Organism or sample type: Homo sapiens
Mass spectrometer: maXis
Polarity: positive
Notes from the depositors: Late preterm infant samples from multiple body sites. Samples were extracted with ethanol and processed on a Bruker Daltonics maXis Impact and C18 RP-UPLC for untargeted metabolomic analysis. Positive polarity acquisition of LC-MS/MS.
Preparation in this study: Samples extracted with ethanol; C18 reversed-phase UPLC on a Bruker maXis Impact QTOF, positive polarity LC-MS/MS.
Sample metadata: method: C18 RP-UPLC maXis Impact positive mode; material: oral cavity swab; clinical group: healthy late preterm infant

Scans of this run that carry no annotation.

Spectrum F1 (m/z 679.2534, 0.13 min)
105.034 ... 1, 243.099 ... 2, 337.034 ... 1, 337.105 ... 55, 338.107 ... 7
339.108 ... 1, 365.136 ... 100, 366.141 ... 22, 367.143 ... 3, 391.090 ... 1

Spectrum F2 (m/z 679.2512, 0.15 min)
243.099 ... 1, 337.054 ... 3, 337.107 ... 51, 338.108 ... 8, 339.111 ... 3
365.136 ... 100, 366.140 ... 23, 367.137 ... 3, 485.067 ... 1

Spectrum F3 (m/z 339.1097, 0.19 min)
105.033 ... 39, 149.062 ... 6, 163.076 ... 25, 191.015 ... 4, 212.983 ... 9
215.023 ... 4, 285.063 ... 4, 337.106 ... 100, 339.110 ... 5

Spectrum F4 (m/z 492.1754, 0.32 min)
84.044 ... 2, 102.055 ... 8, 104.052 ... 24, 105.055 ... 1, 106.048 ... 1
130.050 ... 11, 130.086 ... 2, 133.032 ... 34, 134.035 ... 3, 135.028 ... 2
147.113 ... 3, 148.061 ... 29, 149.063 ... 1, 150.059 ... 100, 151.061 ... 7
152.055 ... 5, 163.061 ... 1, 365.105 ... 3

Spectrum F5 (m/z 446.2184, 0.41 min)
86.096 ... 49, 87.099 ... 2, 116.070 ... 1, 132.102 ... 100, 133.106 ... 6
149.060 ... 11, 150.062 ... 1, 289.122 ... 1, 317.116 ... 1

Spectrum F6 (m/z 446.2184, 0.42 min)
86.096 ... 55, 87.100 ... 3, 105.035 ... 1, 116.071 ... 2, 132.102 ... 100
133.105 ... 7, 149.060 ... 14, 150.062 ... 1, 215.139 ... 3

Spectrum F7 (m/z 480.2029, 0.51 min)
103.054 ... 2, 107.049 ... 1, 120.081 ... 100, 121.084 ... 10, 131.050 ... 4
149.060 ... 10, 166.087 ... 91, 167.090 ... 10, 173.130 ... 1

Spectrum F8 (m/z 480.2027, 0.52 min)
103.053 ... 2, 107.049 ... 1, 120.081 ... 100, 121.084 ... 10, 131.049 ... 4
149.060 ... 9, 150.063 ... 1, 166.087 ... 85, 167.090 ... 9, 173.130 ... 1

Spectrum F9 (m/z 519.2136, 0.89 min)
132.081 ... 1, 144.081 ... 3, 146.061 ... 14, 159.093 ... 4, 188.071 ... 100
189.075 ... 12, 190.076 ... 1, 205.098 ... 24, 206.102 ... 4, 337.104 ... 6

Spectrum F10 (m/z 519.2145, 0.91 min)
132.081 ... 2, 144.081 ... 2, 146.061 ... 11, 147.064 ... 2, 159.092 ... 4
188.072 ... 100, 189.075 ... 12, 190.077 ... 1, 205.098 ... 27, 206.102 ... 3
337.107 ... 4

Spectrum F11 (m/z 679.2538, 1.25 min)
149.061 ... 1, 229.155 ... 1, 337.106 ... 56, 338.111 ... 13, 339.114 ... 1
365.061 ... 3, 365.138 ... 100, 366.143 ... 30, 367.143 ... 5

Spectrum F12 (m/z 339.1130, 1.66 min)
105.034 ... 37, 139.039 ... 8, 163.077 ... 19, 197.014 ... 5, 227.014 ... 11
245.022 ... 8, 253.062 ... 6, 267.049 ... 5, 271.077 ... 38, 272.076 ... 6
315.067 ... 10, 337.107 ... 100, 339.118 ... 6

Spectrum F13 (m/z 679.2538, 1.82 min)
337.107 ... 53, 338.111 ... 11, 339.112 ... 2, 365.040 ... 1, 365.138 ... 100
366.142 ... 25, 367.146 ... 4

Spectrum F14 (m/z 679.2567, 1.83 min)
243.100 ... 2, 337.032 ... 1, 337.107 ... 54, 338.111 ... 12, 339.114 ... 2
365.139 ... 100, 366.142 ... 23, 367.145 ... 3, 391.093 ... 1, 484.152 ... 1

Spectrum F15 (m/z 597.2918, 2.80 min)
70.065 ... 4, 84.046 ... 4, 101.071 ... 17, 132.102 ... 6, 181.099 ... 9
183.151 ... 8, 195.078 ... 4, 209.092 ... 7, 213.090 ... 5, 229.157 ... 100
230.159 ... 13, 241.083 ... 14, 258.110 ... 6, 281.139 ... 12, 283.153 ... 33
284.157 ... 5, 337.107 ... 18, 369.144 ... 21

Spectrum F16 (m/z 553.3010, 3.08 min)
70.065 ... 13, 72.080 ... 4, 133.061 ... 6, 183.150 ... 4, 197.131 ... 6
213.087 ... 14, 213.127 ... 7, 230.115 ... 96, 231.119 ... 15, 239.091 ... 9
267.161 ... 20, 307.155 ... 11, 309.127 ... 4, 311.146 ... 6, 323.147 ... 7
337.107 ... 100, 338.111 ... 19, 339.127 ... 6

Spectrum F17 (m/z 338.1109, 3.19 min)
70.063 ... 23, 84.046 ... 16, 105.034 ... 90, 109.065 ... 27, 123.045 ... 17
160.991 ... 17, 163.075 ... 17, 173.083 ... 18, 195.111 ... 18, 197.014 ... 32
215.024 ... 31, 229.155 ... 36, 244.024 ... 24, 259.016 ... 19, 261.102 ... 20
319.104 ... 22, 319.159 ... 16, 338.110 ... 100

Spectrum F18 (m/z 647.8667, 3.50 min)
86.096 ... 9, 110.072 ... 7, 136.077 ... 10, 149.060 ... 11, 199.181 ... 12
200.186 ... 3, 215.140 ... 57, 216.143 ... 6, 227.178 ... 10, 305.140 ... 5
307.155 ... 4, 337.107 ... 100, 338.111 ... 10, 341.221 ... 6, 378.204 ... 4
464.228 ... 5, 577.310 ... 4, 578.268 ... 3

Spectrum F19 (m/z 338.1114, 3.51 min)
119.085 ... 37, 121.103 ... 26, 135.081 ... 30, 145.101 ... 33, 149.063 ... 44
151.081 ... 26, 163.114 ... 37, 169.072 ... 54, 203.106 ... 27, 217.091 ... 49
221.115 ... 29, 227.063 ... 40, 235.101 ... 27, 245.068 ... 41, 245.140 ... 40
263.080 ... 38, 336.153 ... 27, 338.108 ... 100

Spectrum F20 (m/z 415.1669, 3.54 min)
153.023 ... 1, 171.033 ... 2, 173.061 ... 3, 189.046 ... 6, 205.088 ... 2
209.050 ... 5, 217.087 ... 2, 227.061 ... 29, 228.066 ... 3, 245.072 ... 89
246.075 ... 8, 247.074 ... 2, 263.082 ... 100, 264.085 ... 10, 265.086 ... 2
281.094 ... 7, 286.099 ... 2, 415.169 ... 6

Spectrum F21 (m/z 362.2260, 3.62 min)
89.060 ... 4, 93.070 ... 4, 95.049 ... 5, 105.034 ... 76, 106.038 ... 8
107.049 ... 13, 123.046 ... 5, 125.059 ... 4, 133.088 ... 9, 137.059 ... 6
149.060 ... 6, 151.114 ... 5, 163.077 ... 100, 164.079 ... 18, 165.092 ... 4
167.071 ... 8, 243.100 ... 4, 345.189 ... 9

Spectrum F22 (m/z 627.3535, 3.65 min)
155.082 ... 25, 181.051 ... 21, 211.145 ... 10, 217.135 ... 19, 229.157 ... 76
230.159 ... 11, 245.132 ... 15, 283.152 ... 18, 286.180 ... 40, 337.228 ... 20
365.137 ... 17, 365.222 ... 13, 383.233 ... 100, 384.236 ... 24, 484.295 ... 10
530.305 ... 14, 624.038 ... 43, 627.359 ... 55

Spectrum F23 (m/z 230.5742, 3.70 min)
77.039 ... 6, 95.049 ... 9, 100.992 ... 2, 105.034 ... 100, 106.038 ... 10
117.001 ... 3, 145.019 ... 2, 149.061 ... 58, 150.064 ... 9, 160.993 ... 11
163.030 ... 4, 179.003 ... 22, 180.006 ... 3, 181.040 ... 3, 197.014 ... 40
198.018 ... 3, 215.025 ... 56, 216.028 ... 5

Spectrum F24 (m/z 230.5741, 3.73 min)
77.039 ... 6, 95.050 ... 11, 105.034 ... 100, 106.038 ... 12, 117.002 ... 2
119.002 ... 2, 145.017 ... 2, 149.061 ... 55, 150.064 ... 7, 160.993 ... 10
163.029 ... 4, 179.003 ... 23, 180.006 ... 2, 181.040 ... 2, 197.014 ... 39
198.018 ... 3, 215.025 ... 53, 216.028 ... 5

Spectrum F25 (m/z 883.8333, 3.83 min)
136.077 ... 59, 169.135 ... 55, 183.151 ... 63, 197.130 ... 60, 199.182 ... 69
205.120 ... 83, 227.177 ... 67, 230.116 ... 61, 280.168 ... 82, 298.179 ... 54
426.238 ... 56, 448.233 ... 61, 572.334 ... 100, 572.837 ... 64, 589.327 ... 65
729.410 ... 76, 804.443 ... 56, 862.487 ... 79

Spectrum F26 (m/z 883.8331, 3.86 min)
136.077 ... 54, 169.135 ... 70, 183.151 ... 59, 197.130 ... 60, 199.182 ... 65
205.120 ... 95, 211.146 ... 54, 227.177 ... 58, 230.115 ... 64, 280.168 ... 83
282.184 ... 51, 365.210 ... 51, 426.239 ... 51, 572.335 ... 100, 572.836 ... 65
589.326 ... 60, 729.410 ... 68, 862.486 ... 86

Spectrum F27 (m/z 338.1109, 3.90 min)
105.036 ... 16, 109.066 ... 8, 130.066 ... 9, 135.081 ... 14, 160.992 ... 20
163.030 ... 12, 163.078 ... 9, 179.003 ... 36, 197.014 ... 53, 215.025 ... 100
215.072 ... 9, 233.035 ... 10, 267.056 ... 15, 285.068 ... 20, 311.081 ... 18
335.183 ... 10, 336.187 ... 21, 338.111 ... 21

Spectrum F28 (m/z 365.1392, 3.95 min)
105.035 ... 35, 110.072 ... 22, 121.030 ... 18, 149.060 ... 42, 161.066 ... 16
197.013 ... 27, 207.056 ... 15, 215.024 ... 29, 233.076 ... 19, 251.083 ... 14
277.100 ... 20, 285.068 ... 16, 300.198 ... 13, 347.187 ... 22, 349.203 ... 31
363.178 ... 18, 363.217 ... 17, 365.141 ... 100

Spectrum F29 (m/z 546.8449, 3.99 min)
73.030 ... 2, 80.054 ... 2, 87.044 ... 3, 89.060 ... 23, 102.068 ... 6
124.082 ... 4, 133.087 ... 29, 134.089 ... 2, 144.078 ... 3, 155.101 ... 2
177.113 ... 12, 221.140 ... 2, 233.080 ... 12, 335.184 ... 2, 337.107 ... 100
338.111 ... 18, 339.114 ... 2, 545.287 ... 2

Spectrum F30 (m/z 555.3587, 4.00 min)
89.060 ... 61, 102.068 ... 21, 124.082 ... 8, 133.087 ... 100, 134.090 ... 7
144.078 ... 8, 149.061 ... 8, 155.102 ... 10, 166.092 ... 11, 177.113 ... 43
211.145 ... 8, 229.157 ... 16, 259.088 ... 9, 277.098 ... 20, 325.110 ... 16
357.137 ... 10, 553.307 ... 19, 553.336 ... 26

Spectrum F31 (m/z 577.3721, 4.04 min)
80.055 ... 5, 89.060 ... 34, 102.068 ... 8, 124.081 ... 7, 133.087 ... 57
144.079 ... 9, 149.061 ... 5, 155.101 ... 8, 166.091 ... 7, 177.113 ... 30
221.139 ... 5, 233.080 ... 10, 261.113 ... 12, 337.108 ... 15, 338.113 ... 5
365.139 ... 100, 365.190 ... 4, 366.142 ... 19

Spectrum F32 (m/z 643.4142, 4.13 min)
80.054 ... 6, 87.046 ... 5, 89.061 ... 53, 102.068 ... 10, 124.083 ... 19
133.087 ... 100, 134.090 ... 9, 144.078 ... 17, 149.062 ... 19, 151.041 ... 5
155.101 ... 10, 166.091 ... 9, 168.107 ... 5, 177.113 ... 61, 181.054 ... 7
199.127 ... 6, 221.142 ... 18, 265.165 ... 6

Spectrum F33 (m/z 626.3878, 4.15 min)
89.060 ... 4, 107.051 ... 3, 133.088 ... 10, 151.041 ... 22, 169.052 ... 2
177.115 ... 2, 212.106 ... 3, 229.158 ... 6, 281.153 ... 3, 313.095 ... 3
337.109 ... 4, 478.997 ... 3, 540.016 ... 2, 541.015 ... 7, 559.022 ... 5
622.034 ... 5, 623.039 ... 100, 624.041 ... 27

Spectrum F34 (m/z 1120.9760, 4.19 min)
199.184 ... 60, 227.178 ... 74, 298.179 ... 54, 341.220 ... 49, 415.259 ... 53
426.238 ... 81, 469.282 ... 45, 572.341 ... 83, 572.838 ... 45, 598.328 ... 82
711.416 ... 54, 784.953 ... 100, 785.456 ... 81, 862.495 ... 79, 863.494 ... 49
896.007 ... 77, 896.514 ... 57, 1120.979 ... 82

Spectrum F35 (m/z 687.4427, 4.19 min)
70.067 ... 5, 89.060 ... 42, 102.069 ... 5, 124.083 ... 13, 131.074 ... 8
133.088 ... 100, 134.090 ... 8, 144.080 ... 15, 155.101 ... 10, 166.093 ... 12
175.100 ... 5, 177.115 ... 51, 183.148 ... 6, 199.125 ... 6, 221.141 ... 16
357.240 ... 12, 375.183 ... 17, 685.375 ... 6

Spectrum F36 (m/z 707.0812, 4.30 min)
70.067 ... 12, 86.096 ... 19, 136.077 ... 22, 149.062 ... 8, 199.182 ... 31
215.142 ... 100, 216.141 ... 16, 227.179 ... 33, 243.111 ... 10, 266.122 ... 8
337.110 ... 8, 351.216 ... 8, 365.142 ... 71, 366.142 ... 16, 372.156 ... 14
464.227 ... 11, 485.245 ... 9, 691.362 ... 9

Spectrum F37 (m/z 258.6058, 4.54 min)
77.039 ... 3, 95.049 ... 4, 105.034 ... 100, 106.037 ... 9, 133.018 ... 2
160.993 ... 8, 163.077 ... 34, 164.080 ... 4, 179.003 ... 19, 191.062 ... 2
193.020 ... 2, 197.014 ... 37, 198.017 ... 3, 211.030 ... 3, 215.025 ... 49
216.028 ... 4, 229.040 ... 3, 233.036 ... 3

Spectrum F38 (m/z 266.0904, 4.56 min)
77.040 ... 7, 95.049 ... 7, 105.034 ... 100, 106.039 ... 6, 130.980 ... 18
148.991 ... 17, 150.985 ... 73, 163.078 ... 13, 164.963 ... 7, 168.996 ... 39
182.974 ... 6, 187.007 ... 7, 191.017 ... 15, 209.028 ... 36, 212.987 ... 17
230.996 ... 6, 235.007 ... 7, 253.017 ... 27

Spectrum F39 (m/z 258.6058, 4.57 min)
77.038 ... 3, 95.050 ... 3, 105.034 ... 100, 106.038 ... 10, 151.031 ... 2
160.992 ... 9, 163.077 ... 37, 164.080 ... 4, 179.004 ... 18, 180.005 ... 2
191.061 ... 2, 197.014 ... 30, 209.070 ... 2, 211.031 ... 3, 215.025 ... 49
216.028 ... 4, 229.040 ... 3, 233.035 ... 3

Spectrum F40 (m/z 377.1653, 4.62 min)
105.034 ... 24, 145.071 ... 9, 160.993 ... 11, 179.003 ... 24, 191.061 ... 11
197.014 ... 45, 197.085 ... 26, 206.091 ... 14, 209.070 ... 12, 215.025 ... 70
216.028 ... 5, 255.056 ... 5, 258.104 ... 100, 259.106 ... 5, 277.078 ... 9
295.088 ... 56, 296.091 ... 8, 313.098 ... 29

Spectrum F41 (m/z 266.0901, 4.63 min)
81.035 ... 7, 95.049 ... 10, 105.034 ... 55, 130.981 ... 6, 132.974 ... 9
136.972 ... 8, 148.991 ... 17, 150.985 ... 100, 163.077 ... 7, 168.996 ... 54
187.008 ... 10, 191.018 ... 10, 194.978 ... 11, 205.017 ... 11, 209.028 ... 27
212.986 ... 41, 230.996 ... 12, 253.019 ... 29

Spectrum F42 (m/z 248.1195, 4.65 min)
105.034 ... 40, 112.991 ... 19, 115.008 ... 6, 131.003 ... 37, 149.014 ... 29
160.992 ... 17, 167.025 ... 13, 171.037 ... 6, 179.004 ... 40, 189.045 ... 14
191.060 ... 16, 197.014 ... 63, 201.082 ... 7, 207.056 ... 30, 209.071 ... 16
215.024 ... 100, 219.093 ... 14, 237.104 ... 50

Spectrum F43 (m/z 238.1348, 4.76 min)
77.039 ... 4, 79.055 ... 1, 95.049 ... 7, 98.976 ... 2, 105.034 ... 100
106.037 ... 9, 112.991 ... 2, 123.044 ... 2, 131.003 ... 9, 149.013 ... 9
163.076 ... 20, 164.079 ... 3, 167.024 ... 4, 201.081 ... 3, 219.092 ... 4

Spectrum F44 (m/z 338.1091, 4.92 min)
97.069 ... 18, 105.032 ... 55, 123.081 ... 19, 125.100 ... 22, 137.060 ... 20
147.117 ... 18, 159.116 ... 18, 163.075 ... 33, 179.002 ... 26, 197.011 ... 64
212.988 ... 21, 215.023 ... 73, 253.016 ... 18, 285.071 ... 24, 338.110 ... 100

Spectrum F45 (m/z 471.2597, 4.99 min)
105.034 ... 9, 111.045 ... 5, 125.096 ... 7, 149.063 ... 5, 158.154 ... 4
181.122 ... 4, 183.101 ... 4, 227.130 ... 7, 233.080 ... 27, 234.086 ... 4
245.138 ... 5, 259.093 ... 10, 261.110 ... 100, 262.112 ... 12, 265.139 ... 4
275.129 ... 6, 285.102 ... 7, 469.194 ... 4

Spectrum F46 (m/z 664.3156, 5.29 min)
95.048 ... 18, 129.068 ... 8, 157.101 ... 10, 169.100 ... 47, 183.116 ... 10
185.131 ... 29, 209.133 ... 17, 227.142 ... 100, 228.146 ... 17, 245.154 ... 11
287.164 ... 45, 337.104 ... 18, 347.186 ... 23, 407.204 ... 8, 429.187 ... 9
489.207 ... 15, 549.227 ... 32, 609.250 ... 62

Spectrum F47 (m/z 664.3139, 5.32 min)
95.049 ... 17, 141.070 ... 8, 143.084 ... 8, 169.100 ... 36, 183.114 ... 13
185.133 ... 15, 209.131 ... 13, 227.142 ... 100, 228.146 ... 17, 245.150 ... 9
287.164 ... 52, 337.104 ... 14, 347.184 ... 19, 407.202 ... 8, 429.185 ... 8
489.205 ... 15, 549.226 ... 25, 609.249 ... 44

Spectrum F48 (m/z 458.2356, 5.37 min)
105.033 ... 19, 115.039 ... 4, 125.096 ... 4, 127.075 ... 3, 149.059 ... 100
150.064 ... 11, 159.065 ... 6, 163.075 ... 19, 164.076 ... 3, 173.080 ... 6
193.084 ... 5, 215.024 ... 3, 216.089 ... 5, 233.078 ... 5, 261.134 ... 3
288.109 ... 3, 347.111 ... 9, 455.222 ... 5

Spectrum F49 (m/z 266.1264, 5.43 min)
89.022 ... 18, 110.974 ... 17, 114.006 ... 30, 126.969 ... 18, 128.984 ... 19
140.005 ... 15, 144.981 ... 22, 146.995 ... 18, 149.048 ... 35, 162.991 ... 22
167.059 ... 25, 183.033 ... 17, 190.985 ... 22, 201.042 ... 34, 208.995 ... 30
219.052 ... 100, 225.063 ... 21, 237.063 ... 77

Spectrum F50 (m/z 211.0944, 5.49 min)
77.037 ... 6, 95.049 ... 13, 105.032 ... 100, 106.036 ... 6, 149.028 ... 2
149.058 ... 49, 150.061 ... 3

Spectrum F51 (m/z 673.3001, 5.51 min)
95.048 ... 16, 143.084 ... 17, 149.059 ... 19, 155.081 ... 13, 157.099 ... 14
163.075 ... 14, 169.100 ... 14, 195.116 ... 21, 253.156 ... 100, 254.160 ... 22
313.177 ... 29, 359.145 ... 20, 365.133 ... 13, 490.206 ... 12, 550.232 ... 18
610.252 ... 23, 670.271 ... 43, 671.272 ... 15

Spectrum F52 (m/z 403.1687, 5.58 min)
95.083 ... 6, 105.032 ... 11, 135.043 ... 5, 149.058 ... 19, 163.075 ... 6
171.091 ... 18, 172.095 ... 5, 185.105 ... 35, 197.011 ... 7, 215.023 ... 6
229.096 ... 8, 230.103 ... 57, 231.104 ... 12, 285.068 ... 5, 286.165 ... 26
287.170 ... 10, 401.238 ... 12, 403.169 ... 100

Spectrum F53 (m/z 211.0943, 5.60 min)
77.037 ... 7, 84.960 ... 2, 95.048 ... 12, 105.032 ... 100, 106.036 ... 4
149.058 ... 53, 150.060 ... 2, 152.060 ... 2

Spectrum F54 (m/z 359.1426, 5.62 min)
95.085 ... 7, 105.032 ... 100, 120.079 ... 6, 125.058 ... 6, 125.095 ... 8
131.086 ... 5, 135.082 ... 6, 135.119 ... 7, 137.093 ... 6, 147.042 ... 91
148.048 ... 10, 149.059 ... 41, 149.094 ... 5, 163.074 ... 98, 164.076 ... 15
191.066 ... 6, 245.070 ... 8, 359.143 ... 46

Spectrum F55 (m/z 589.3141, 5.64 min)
125.095 ... 34, 139.073 ... 11, 153.089 ... 14, 157.085 ... 19, 171.100 ... 28
175.094 ... 16, 189.110 ... 47, 213.110 ... 52, 227.125 ... 100, 228.128 ... 14
245.135 ... 16, 383.202 ... 47, 397.217 ... 31, 401.213 ... 56, 402.214 ... 14
415.228 ... 31, 553.297 ... 16, 571.307 ... 16

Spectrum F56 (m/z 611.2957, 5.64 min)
125.093 ... 2, 149.057 ... 2, 153.090 ... 2, 171.098 ... 2, 197.076 ... 2
211.092 ... 6, 213.107 ... 3, 227.125 ... 4, 287.056 ... 2, 337.100 ... 2
365.131 ... 3, 383.171 ... 2, 423.192 ... 24, 424.197 ... 5, 437.208 ... 10
553.259 ... 2, 609.319 ... 4, 611.296 ... 100

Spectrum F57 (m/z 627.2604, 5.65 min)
133.085 ... 10, 149.059 ... 10, 213.108 ... 15, 227.125 ... 39, 245.066 ... 11
263.075 ... 21, 379.109 ... 11, 401.151 ... 9, 407.051 ... 9, 439.158 ... 42
453.174 ... 24, 457.169 ... 29, 471.186 ... 16, 624.026 ... 48, 625.029 ... 11
625.243 ... 14, 625.313 ... 14, 627.262 ... 100

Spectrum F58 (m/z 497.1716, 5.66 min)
149.057 ... 1, 150.060 ... 1, 157.082 ... 1, 233.076 ... 25, 234.079 ... 4
261.107 ... 4, 262.111 ... 1, 305.096 ... 2, 355.227 ... 1, 375.133 ... 1
381.090 ... 25, 382.093 ... 5, 383.096 ... 1, 497.172 ... 100

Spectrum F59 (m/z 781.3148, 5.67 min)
155.083 ... 2, 167.083 ... 2, 195.116 ... 2, 279.170 ... 12, 280.174 ... 4
339.192 ... 8, 340.195 ... 2, 421.191 ... 2, 481.214 ... 4, 541.232 ... 3
601.255 ... 5, 602.259 ... 1, 661.273 ... 15, 662.275 ... 5, 721.296 ... 31
722.297 ... 14, 723.296 ... 4, 781.314 ... 100

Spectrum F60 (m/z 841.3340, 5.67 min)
221.131 ... 3, 279.170 ... 4, 280.177 ... 2, 339.190 ... 6, 340.195 ... 3
399.207 ... 2, 400.215 ... 1, 541.236 ... 2, 601.254 ... 3, 661.276 ... 5
662.276 ... 2, 721.296 ... 12, 722.298 ... 5, 723.300 ... 1, 781.315 ... 31
782.316 ... 15, 783.321 ... 4, 841.335 ... 100
